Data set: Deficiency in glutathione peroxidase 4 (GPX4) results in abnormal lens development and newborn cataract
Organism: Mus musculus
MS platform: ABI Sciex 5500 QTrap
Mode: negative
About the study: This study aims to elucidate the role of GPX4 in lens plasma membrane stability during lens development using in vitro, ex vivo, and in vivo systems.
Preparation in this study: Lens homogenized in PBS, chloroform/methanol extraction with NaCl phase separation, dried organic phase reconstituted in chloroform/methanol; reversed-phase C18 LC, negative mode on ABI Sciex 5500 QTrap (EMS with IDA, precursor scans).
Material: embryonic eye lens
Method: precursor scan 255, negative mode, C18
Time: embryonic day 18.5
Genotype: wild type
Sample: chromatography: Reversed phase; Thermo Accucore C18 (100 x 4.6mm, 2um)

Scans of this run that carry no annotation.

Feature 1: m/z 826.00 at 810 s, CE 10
strong (>30%): 825.87 765.93 720.39 719.42 705.95 601.92 551.91 521.89 464.99 303.16

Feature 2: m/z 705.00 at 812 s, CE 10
strong (>30%): 704.88 684.86 624.84 540.89 500.94 323.05 320.97
medium (5-30%): 511.19 509.00 386.94

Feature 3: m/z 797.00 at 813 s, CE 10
strong (>30%): 796.86 776.86 736.81 656.84 592.93 572.94 552.90 532.87 466.92 364.96

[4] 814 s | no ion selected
strong (>30%): 804.90 778.86 718.70
medium (5-30%): 744.83 701.12
weak (<5%): 769.14 690.73 674.00 587.29 359.21

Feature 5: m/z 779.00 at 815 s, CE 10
strong (>30%): 719.37 718.40 256.21 255.21
medium (5-30%): 534.99 481.20 480.86 480.24 406.98 255.65

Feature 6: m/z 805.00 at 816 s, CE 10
strong (>30%): 745.36 506.29 480.28 281.26 255.22
medium (5-30%): 744.53 744.33 507.21 481.22 282.27

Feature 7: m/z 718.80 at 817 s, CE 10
strong (>30%): 255.23
medium (5-30%): 718.91 718.65 678.94 658.99 534.83 510.90 480.16 371.00
weak (<5%): 454.85

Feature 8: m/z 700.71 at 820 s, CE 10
strong (>30%): 436.18 281.24
medium (5-30%): 700.79 700.32 515.10 462.20 456.90 418.15 281.80 255.21

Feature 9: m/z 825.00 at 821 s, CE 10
strong (>30%): 784.81 764.85 719.35 718.37 600.93 481.18 480.23 436.91 430.92 255.24

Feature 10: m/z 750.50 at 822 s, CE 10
strong (>30%): 690.39 464.22 452.16 436.16 331.24 303.20 255.24
medium (5-30%): 750.41 730.95 227.18

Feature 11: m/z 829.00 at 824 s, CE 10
strong (>30%): 828.84 808.89 769.44 624.89 583.00 564.93 504.95 305.24
medium (5-30%): 604.87 584.89

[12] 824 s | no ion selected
strong (>30%): 804.97 778.89 718.64
medium (5-30%): 744.83
weak (<5%): 826.31 766.86 750.67 701.45 402.61 362.00

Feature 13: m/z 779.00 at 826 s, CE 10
strong (>30%): 719.38 255.20
medium (5-30%): 718.39 578.94 481.27 480.21 256.22
weak (<5%): 464.15 409.12 305.02

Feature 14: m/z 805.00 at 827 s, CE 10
strong (>30%): 745.39 744.38 281.23 255.20
medium (5-30%): 560.90 506.17 485.00 481.20 480.20 282.18

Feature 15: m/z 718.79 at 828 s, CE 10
strong (>30%): 255.22
medium (5-30%): 718.39 569.05 554.87 514.82 480.20 477.90 458.94 448.89 381.05

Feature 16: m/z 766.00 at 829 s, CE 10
strong (>30%): 765.91 745.90 303.22
medium (5-30%): 705.90 625.88 581.88 561.89 501.99 480.21 451.95

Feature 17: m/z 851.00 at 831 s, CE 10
strong (>30%): 850.83 810.99 745.41 744.36 646.91 624.83 610.90 506.26 412.88 281.26

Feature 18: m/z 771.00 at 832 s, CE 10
strong (>30%): 770.86 710.82 690.82 650.85 646.98 630.89 566.90 540.99 506.91 469.05

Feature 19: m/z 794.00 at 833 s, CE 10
strong (>30%): 793.85 744.45 733.84 713.93 654.05 509.99 508.00 506.15 462.28 331.21

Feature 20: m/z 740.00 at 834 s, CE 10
strong (>30%): 739.88 680.01 619.88 599.87 596.00 507.90 495.92 475.98 415.93 310.90

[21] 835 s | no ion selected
strong (>30%): 804.97 778.82
medium (5-30%): 744.76 718.71
weak (<5%): 824.78 792.90 751.17 701.26 358.85 314.92

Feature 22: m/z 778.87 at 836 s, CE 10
strong (>30%): 718.38 480.22 255.23
medium (5-30%): 719.90 719.42 462.29 255.54

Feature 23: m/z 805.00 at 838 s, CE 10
strong (>30%): 745.38 744.36 507.26 481.16 480.23 282.22 281.25 255.21
medium (5-30%): 744.74 506.23

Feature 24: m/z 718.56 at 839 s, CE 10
strong (>30%): 255.24
medium (5-30%): 718.92 718.35 495.05 464.85 255.70
weak (<5%): 480.20 430.98 426.98 398.98

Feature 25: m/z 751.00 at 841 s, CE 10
strong (>30%): 750.91 710.87 670.90 586.85 542.97 538.85 526.86 522.84 498.96 495.00

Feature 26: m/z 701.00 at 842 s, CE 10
strong (>30%): 700.85 680.90 660.92 640.89 600.87 536.91 516.85 496.93 476.92 436.91

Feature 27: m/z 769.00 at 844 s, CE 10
strong (>30%): 768.88 748.84 688.85 668.84 648.84 628.94 564.90 524.88 464.92 255.25

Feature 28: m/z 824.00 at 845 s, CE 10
strong (>30%): 718.39
medium (5-30%): 823.89 803.82 723.86 663.95 639.94 599.85 480.19 322.05 255.20

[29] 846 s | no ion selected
strong (>30%): 805.02 778.93
medium (5-30%): 744.90 718.68
weak (<5%): 825.00 789.31 701.78 481.50 386.71 358.96

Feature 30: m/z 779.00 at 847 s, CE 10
strong (>30%): 719.36 256.23 255.24
medium (5-30%): 718.40 658.85 638.81 481.16 480.21 406.95 168.05
